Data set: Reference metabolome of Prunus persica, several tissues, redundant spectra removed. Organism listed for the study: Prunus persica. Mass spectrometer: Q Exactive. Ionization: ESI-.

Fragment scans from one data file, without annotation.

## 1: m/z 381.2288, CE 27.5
59.0139 / 100, 61.9884 / 8, 217.0031 / 10

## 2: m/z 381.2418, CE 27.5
59.0139 / 100, 61.9885 / 9, 174.9929 / 18, 217.0038 / 67, 292.2525 / 9, 318.9253 / 9

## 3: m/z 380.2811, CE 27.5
59.0139 / 100

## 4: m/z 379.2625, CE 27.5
56.6678 / 73, 60.7072 / 83, 62.7062 / 84, 64.3466 / 75, 88.0100 / 82, 92.1013 / 87, 203.3935 / 100, 255.2325 / 88

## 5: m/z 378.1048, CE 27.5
61.9884 / 100

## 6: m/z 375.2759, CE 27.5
59.0139 / 100

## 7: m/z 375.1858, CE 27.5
59.0140 / 11, 78.9591 / 39, 96.9699 / 12, 159.0849 / 14, 291.0914 / 90, 359.1549 / 100, 375.1862 / 5

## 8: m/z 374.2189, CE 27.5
59.0139 / 9, 61.9884 / 100

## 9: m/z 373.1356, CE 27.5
85.0297 / 12, 191.0564 / 100

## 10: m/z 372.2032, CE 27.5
61.9884 / 100

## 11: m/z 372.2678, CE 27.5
54.6197 / 81, 59.0138 / 86, 101.4406 / 95, 168.7794 / 92, 237.5433 / 84, 312.8734 / 100

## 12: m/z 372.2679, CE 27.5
54.4113 / 55, 55.4947 / 66, 56.2946 / 56, 56.6093 / 61, 59.2353 / 54, 61.9883 / 100, 65.1359 / 56, 67.3053 / 58, 76.9731 / 59, 106.6509 / 63, 282.2794 / 73

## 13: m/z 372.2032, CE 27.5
61.9884 / 100

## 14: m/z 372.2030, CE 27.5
61.9884 / 100

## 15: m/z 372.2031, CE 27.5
61.9883 / 100

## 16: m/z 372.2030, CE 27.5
61.9883 / 100

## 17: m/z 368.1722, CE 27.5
61.9884 / 100

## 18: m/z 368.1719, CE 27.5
61.9884 / 100

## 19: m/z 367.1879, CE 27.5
61.9884 / 100

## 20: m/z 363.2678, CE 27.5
59.0139 / 100, 61.9883 / 64, 96.9606 / 67, 131.1075 / 61, 270.2759 / 80, 301.7616 / 85, 328.2888 / 69

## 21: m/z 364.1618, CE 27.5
61.9884 / 100

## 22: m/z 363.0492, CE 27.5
59.0139 / 10, 61.9883 / 20, 78.9591 / 100, 96.9696 / 13, 138.9800 / 4, 345.0378 / 5, 363.0495 / 8

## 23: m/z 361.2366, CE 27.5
59.0139 / 18, 279.2334 / 100, 361.2367 / 18

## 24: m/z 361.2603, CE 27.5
59.0138 / 100

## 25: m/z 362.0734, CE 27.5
61.9884 / 100, 137.0244 / 6

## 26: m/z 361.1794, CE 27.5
59.0139 / 100, 59.0468 / 35, 61.9884 / 65, 92.1076 / 76, 135.0817 / 89, 171.1028 / 95, 280.0110 / 50, 289.8864 / 49

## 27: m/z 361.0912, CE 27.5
59.0139 / 5, 78.9591 / 32, 96.9603 / 100, 96.9698 / 60, 123.0089 / 12, 138.0323 / 9

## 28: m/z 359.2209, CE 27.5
59.0139 / 21, 277.2175 / 100, 359.2210 / 22

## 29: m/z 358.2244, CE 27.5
61.9884 / 100

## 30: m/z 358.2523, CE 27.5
50.2077 / 80, 57.5652 / 85, 59.5780 / 81, 66.8161 / 85, 124.4503 / 95, 134.4121 / 93, 139.1703 / 86, 139.1825 / 85, 153.3948 / 83, 275.5175 / 100

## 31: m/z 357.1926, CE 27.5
59.0139 / 100, 121.0298 / 8

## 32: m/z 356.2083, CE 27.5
61.9883 / 100

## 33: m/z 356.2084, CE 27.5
61.9883 / 100

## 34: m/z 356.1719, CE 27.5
61.9884 / 100

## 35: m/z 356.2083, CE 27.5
61.9884 / 100

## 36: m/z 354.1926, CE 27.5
61.9884 / 100

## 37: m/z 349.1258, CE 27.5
61.9883 / 100

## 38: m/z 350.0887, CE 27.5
144.0457 / 100

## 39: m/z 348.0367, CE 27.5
61.9884 / 100, 285.0408 / 13

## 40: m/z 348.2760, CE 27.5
59.0139 / 100
